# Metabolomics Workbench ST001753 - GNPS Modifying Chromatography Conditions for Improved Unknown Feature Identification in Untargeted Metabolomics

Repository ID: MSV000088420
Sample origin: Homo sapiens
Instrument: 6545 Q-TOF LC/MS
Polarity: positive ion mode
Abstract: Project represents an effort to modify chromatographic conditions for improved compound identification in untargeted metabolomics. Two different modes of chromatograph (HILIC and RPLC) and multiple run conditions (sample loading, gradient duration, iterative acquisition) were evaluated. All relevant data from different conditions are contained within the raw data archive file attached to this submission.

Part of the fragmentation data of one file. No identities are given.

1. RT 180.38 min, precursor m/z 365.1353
mass	85.0973	109.0988	158.9615	163.0755	214.9433	229.0389	243.1022	252.2133	252.2507	285.0531	285.1142	307.2737	319.8726	333.2389	365.1349
Relative	11	4	20	4	11	1	4	10	1	26	1	16	4	3	100

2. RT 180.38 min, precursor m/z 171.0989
mass	55.0553	55.0863	61.0385	80.9525	84.9586	93.9725	93.9938	94.9741	118.1064	128.0446	137.9608	139.0658
Relative	100	7	27	46	61	61	4	8	6	39	11	11

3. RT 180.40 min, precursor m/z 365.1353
mass	75.0445	75.0653	111.1190	126.0508	196.9702	203.0522	203.1974	224.8908	243.1004	249.1054	256.9124	262.2117	274.7908	348.1933	365.1351
Relative	9	1	19	15	4	29	1	9	13	17	7	1	8	2	100

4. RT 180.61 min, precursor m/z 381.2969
mass	121.0554	127.0711	127.1131	146.9085	232.9343	288.2997	363.1745	381.2994
Relative	33	100	4	44	18	13	50	14

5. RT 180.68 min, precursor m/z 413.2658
mass	100.1115	158.9635	189.0092	242.8840	242.9089	277.8020	279.8186	281.1593	301.1406	301.8547	302.1441	308.1855	309.7779	309.8270	339.8045	352.2613	352.8228	367.7979	381.1797	383.1096	383.1970	413.2657
Relative	42	12	3	1	1	9	13	1	12	3	2	4	3	7	2	4	2	5	7	4	11	100

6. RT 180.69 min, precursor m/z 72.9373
mass	41.0392	41.6817	43.0185	43.0420	44.0497	44.1326	44.9961	45.0339	46.3639	55.9344	56.0488	72.9374
Relative	24	3	3	4	72	3	2	85	2	50	14	100

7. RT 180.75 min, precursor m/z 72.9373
mass	41.0382	42.0332	44.0499	44.5169	45.0338	55.9341	56.0489	58.0416	70.0659	72.9365
Relative	24	10	17	7	33	86	11	8	19	100

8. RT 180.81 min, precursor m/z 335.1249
mass	64.9782	179.0663	230.2448	230.2769	243.0945	243.1327	258.9890	291.0419	317.2524	335.1238
Relative	8	22	11	1	12	2	2	3	8	100

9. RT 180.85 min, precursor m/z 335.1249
mass	91.0530	188.9232	228.9778	246.8071	258.9891	293.0496	303.1401	305.1167	335.1224
Relative	13	20	18	12	6	18	8	2	100

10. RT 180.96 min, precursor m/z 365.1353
mass	90.9775	91.0092	91.0226	229.9046	238.2508	262.2128	276.9774	307.2689	319.0482	319.2193	333.2832	333.8622	338.3365	338.3806	365.1346
Relative	14	1	1	4	1	17	2	2	3	1	6	3	7	1	100

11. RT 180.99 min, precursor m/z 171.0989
mass	52.9474	52.9754	57.0697	86.9456	94.9769	95.0076	95.0216	96.9364	97.0623	128.1478	153.1015
Relative	92	4	47	25	100	7	2	79	39	36	39

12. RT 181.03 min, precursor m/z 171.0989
mass	41.0383	69.0708	93.9747	94.9726	96.9360	97.9373	113.0297	113.0795	127.0708	138.8995	138.9470
Relative	56	13	44	33	30	66	100	4	23	24	15

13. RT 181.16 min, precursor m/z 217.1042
mass	59.0676	64.9769	80.9469	95.0843	140.9215	154.9057	156.0923	156.8639	171.8529	171.8799	172.9835	217.1049
Relative	78	65	22	68	7	12	10	59	71	9	24	100

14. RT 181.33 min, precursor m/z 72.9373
mass	42.0083	42.0346	42.1453	44.0494	44.1082	44.9966	45.0331	46.0649	55.9345	72.9370
Relative	16	14	2	71	2	15	23	5	56	100

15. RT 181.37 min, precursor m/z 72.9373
mass	42.0335	43.2412	44.0496	44.0765	45.0330	45.0519	55.9342	56.0490	57.0557	72.9366
Relative	16	3	100	3	35	12	63	12	3	57

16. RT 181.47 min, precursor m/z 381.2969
mass	73.0394	135.0033	135.0253	149.1191	182.0230	212.8877	290.8510	291.8065	313.1221	335.2478	349.1970	349.2317	350.1967	381.2946
Relative	37	12	2	12	6	5	12	5	13	3	8	22	2	100

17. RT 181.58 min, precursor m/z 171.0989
mass	53.9475	69.0696	69.1023	72.9355	83.0485	93.9742	94.0193	94.9701	96.9363	97.9418
Relative	40	68	2	5	19	100	3	29	34	35

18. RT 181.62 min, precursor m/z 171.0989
mass	52.9849	53.9468	56.9654	94.9739	97.9361	99.0203	105.0659	156.0667
Relative	7	23	18	23	100	7	28	25

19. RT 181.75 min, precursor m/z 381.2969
mass	64.9754	65.0000	147.0798	159.0173	251.1557	279.2607	313.9567	317.1408	320.1467	321.2197	333.0426	381.2954
Relative	23	2	15	9	32	15	8	12	15	10	10	100

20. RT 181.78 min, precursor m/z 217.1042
mass	55.9350	73.0504	80.9480	84.9359	84.9598	90.9728	91.0222	98.9212	111.8722	122.1091	132.9701	140.8727	145.0988	145.1468	154.9387	156.8673	157.1498	184.9525	189.0864	217.1042
Relative	12	5	4	19	21	8	3	3	15	6	15	11	25	1	7	44	4	11	7	100

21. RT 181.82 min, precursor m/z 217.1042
mass	45.0332	67.0517	80.9465	84.9367	90.0474	90.0829	145.8733	152.9239	153.1804	156.8661	156.9143	184.9489	217.1039
Relative	10	39	23	82	71	5	8	34	15	100	4	19	51

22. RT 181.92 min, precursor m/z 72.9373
mass	41.0382	42.0337	44.0134	44.0494	44.0744	45.0336	55.9341	56.0475	57.2546	72.9365
Relative	5	27	7	100	4	44	35	5	2	78

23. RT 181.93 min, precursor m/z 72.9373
mass	42.0334	43.0172	44.0133	44.0490	45.0342	55.9343	55.9622	56.0489	57.0577	58.0410	72.9369
Relative	62	22	33	62	13	100	2	47	22	17	41

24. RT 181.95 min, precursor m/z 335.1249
mass	92.0570	92.0936	161.0714	258.9912	259.0533	267.0939	283.3182	302.8687	335.1225
Relative	40	3	3	40	1	8	6	13	100

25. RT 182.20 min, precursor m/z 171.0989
mass	53.9469	79.9496	93.9692	95.0850	96.9361	97.9382	123.9811	125.0944	139.0668	156.0238	156.0538
Relative	41	39	31	16	100	73	13	9	24	50	6

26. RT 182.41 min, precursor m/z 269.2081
mass	64.9788	69.0687	73.0372	83.0858	111.1178	121.0640	136.9283	137.9081	207.1168	209.2201	226.2453	269.2098
Relative	100	34	25	95	38	7	37	3	37	20	26	50

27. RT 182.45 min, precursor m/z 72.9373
mass	43.0406	44.0493	45.0336	55.9341	72.9372
Relative	3	16	57	71	100

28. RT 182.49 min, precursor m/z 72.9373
mass	41.0388	42.0336	43.0170	44.0124	44.0498	44.4896	45.0338	55.0558	55.9340	72.9364
Relative	21	12	17	10	100	4	85	22	35	55

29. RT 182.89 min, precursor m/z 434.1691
mass	64.9779	71.0864	73.0465	85.1005	90.9758	163.0607	164.0607	207.0636	220.9269	237.0394	237.0793	238.0794	283.7981	318.8617	385.1150
Relative	6	3	3	3	2	13	4	3	5	3	100	13	3	3	7

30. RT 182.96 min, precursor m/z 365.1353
mass	88.9767	126.0503	158.9642	179.0697	185.0426	203.0490	240.2354	243.0952	267.1849	275.7995	365.1344
Relative	3	7	7	3	7	2	3	5	2	1	100

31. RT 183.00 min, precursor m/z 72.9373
mass	42.0338	42.3175	43.0166	44.0495	45.0335	55.9340	57.0573	70.0634	72.9360
Relative	15	2	7	100	21	15	18	9	79

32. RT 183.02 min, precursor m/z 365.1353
mass	88.9771	90.9769	91.0175	236.0173	243.0956	303.9422	307.2623	319.2598	350.7615	365.1323
Relative	2	20	1	3	5	7	3	2	2	100

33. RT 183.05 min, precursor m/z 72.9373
mass	41.0370	42.0325	42.2952	43.0184	44.0489	44.2362	45.0334	55.0535	55.9339	57.0568	70.0635	72.9364
Relative	14	9	2	14	80	2	99	25	86	21	29	100

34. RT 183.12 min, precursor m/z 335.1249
mass	95.0810	133.0998	231.0828	258.0981	261.1429	291.2052	317.1711	335.1220
Relative	8	4	11	3	5	8	12	100

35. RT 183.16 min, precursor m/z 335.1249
mass	90.9760	303.1425	335.1246
Relative	32	21	100

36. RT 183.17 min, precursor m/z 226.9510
mass	57.0704	61.0396	85.0657	90.9757	99.0812	167.0182
Relative	3	12	22	100	5	9

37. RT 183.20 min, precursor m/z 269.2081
mass	64.9760	73.0423	83.0855	83.1104	90.9791	91.0099	131.0784	163.0725	237.0824	252.1961
Relative	13	100	34	4	50	3	36	29	41	19

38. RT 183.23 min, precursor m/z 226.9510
mass	55.0543	71.0499	85.0997	90.9760	137.0045	151.0076	167.0186	181.0480	197.0267
Relative	18	2	3	100	10	3	19	3	13

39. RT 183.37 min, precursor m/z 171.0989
mass	43.0284	55.0191	57.9340	79.9509	79.9919	93.9627	135.0400	156.0945	156.1445
Relative	53	74	70	100	5	39	17	85	6

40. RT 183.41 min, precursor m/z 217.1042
mass	45.0334	80.9467	90.0453	108.9629	111.0798	132.9706	167.8556	217.1048
Relative	20	42	8	15	16	17	18	100

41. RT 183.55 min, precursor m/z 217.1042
mass	55.9340	56.9416	72.9360	90.9725	128.8882	132.9708	140.9092	155.0703	156.8676	167.8592	169.1611	171.8521
Relative	100	57	29	9	16	18	21	17	26	66	8	28

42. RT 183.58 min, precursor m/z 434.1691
mass	57.0684	163.0590	207.0701	212.9705	237.0770	238.0778	281.0492	309.8165	385.1153	401.8272
Relative	5	15	2	4	100	11	5	3	3	2

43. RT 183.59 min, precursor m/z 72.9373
mass	41.0385	41.0547	43.0301	44.0494	44.0823	45.0330	55.0519	55.1974	55.9346	55.9597	56.0498	57.0564	58.0646	70.0632	72.9370
Relative	13	20	3	100	8	16	8	3	65	2	14	7	15	11	86

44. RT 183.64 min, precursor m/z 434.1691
mass	57.0692	71.0866	73.0452	85.1013	88.9769	139.0744	163.0601	164.0572	237.0775	238.0816	281.0459	311.1037	386.1184
Relative	6	4	4	2	3	2	23	7	100	12	3	6	5

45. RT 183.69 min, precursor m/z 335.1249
mass	88.9773	131.0085	224.9098	228.9776	246.2029	300.8435	303.1317	303.2352	331.1404	333.1456	335.1241
Relative	38	3	13	40	40	5	27	3	20	22	100

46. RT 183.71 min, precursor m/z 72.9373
mass	41.0388	42.0344	43.0169	43.7517	44.0131	44.0494	44.1927	44.4475	44.6377	45.0344	45.0512	55.9339	56.0491	57.0558	58.0605	70.0640	72.9370
Relative	13	11	6	2	12	88	3	3	2	42	9	19	4	6	10	7	100

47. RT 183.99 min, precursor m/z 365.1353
mass	143.0312	163.0765	163.1097	203.0530	240.8656	243.0984	274.7947	319.2136	319.2527	321.0745	329.1751	332.9436	333.1969	333.2336	365.1354
Relative	7	11	1	1	3	12	12	2	5	9	2	2	8	1	100

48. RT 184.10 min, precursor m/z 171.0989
mass	43.0166	57.9348	57.9548	94.9733	97.0742	97.9334	98.9199	99.1000	119.0588	137.9608	156.0916
Relative	24	35	3	100	83	6	23	13	13	13	18

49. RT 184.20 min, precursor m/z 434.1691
mass	64.9790	85.1026	90.9775	163.0593	220.9414	237.0780	237.1295	238.0812	281.0515	282.0478	292.8305	385.1125	403.1551
Relative	9	6	4	25	4	100	3	16	3	3	3	4	4

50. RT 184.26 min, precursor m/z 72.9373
mass	43.0171	44.0499	44.3779	45.0337	55.0553	55.9344	55.9597	57.0573	71.0710	72.9373
Relative	6	17	4	32	2	76	3	15	4	100

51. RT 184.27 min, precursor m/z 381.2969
mass	73.0398	73.0517	85.0268	90.9742	111.1155	321.1626	333.0537	349.2406	381.2990
Relative	8	2	8	15	15	11	7	16	100

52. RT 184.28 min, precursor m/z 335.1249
mass	69.0713	90.9766	243.1355	258.9908	277.1681	315.0607	335.1248
Relative	40	31	4	42	12	71	100

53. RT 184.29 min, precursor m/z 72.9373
mass	42.0108	42.0337	43.0177	44.0503	45.0340	45.0595	55.9356	56.1580	56.6802	57.0513	58.0649	72.9373
Relative	31	26	51	29	93	2	88	2	10	8	18	100

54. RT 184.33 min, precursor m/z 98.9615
mass	56.9344	56.9660	62.9636	70.9416	70.9798	80.9735
Relative	2	12	31	8	2	100

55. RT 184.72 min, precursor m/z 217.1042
mass	55.9345	55.9571	64.9781	84.9387	124.8954	156.8676	156.9104	171.0686	171.9807	184.1968	184.8703	184.9478	185.0001	217.1060
Relative	20	2	29	3	12	39	2	3	16	4	4	38	2	100

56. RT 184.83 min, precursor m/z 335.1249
mass	146.9888	149.0235	163.0679	163.1092	219.1707	221.0569	228.9770	229.1882	247.1674	277.1732	288.0894	289.1290	292.8077	292.8713	303.1290	303.2212	335.1251
Relative	2	7	8	6	5	10	10	1	1	2	10	7	9	1	10	1	100

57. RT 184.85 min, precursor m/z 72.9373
mass	41.0375	42.0095	42.0339	43.0170	44.0495	44.0733	44.4915	45.0345	45.0468	55.9345	56.0494	72.9388
Relative	9	6	24	2	100	3	5	28	11	49	25	10

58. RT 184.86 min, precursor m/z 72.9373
mass	41.0386	42.0337	43.0185	43.0539	44.0130	44.9975	45.0337	45.0531	55.9345	55.9660	56.4370	58.0426	72.9370
Relative	13	47	27	9	19	15	46	25	77	3	4	13	100

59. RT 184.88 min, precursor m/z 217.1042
mass	57.9345	80.9466	84.9368	140.8759	144.8686	146.9522	156.8641	157.0928	167.8588	167.9109	183.1134	185.1002	185.8575	217.1016
Relative	50	32	56	69	68	20	37	32	100	5	26	14	25	48

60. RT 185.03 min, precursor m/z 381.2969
mass	64.9758	64.9924	100.1076	106.9645	177.0145	177.0745	184.8831	279.2124	335.2001	335.2857	349.2282	381.2955
Relative	17	3	17	23	28	2	20	6	35	2	9	100
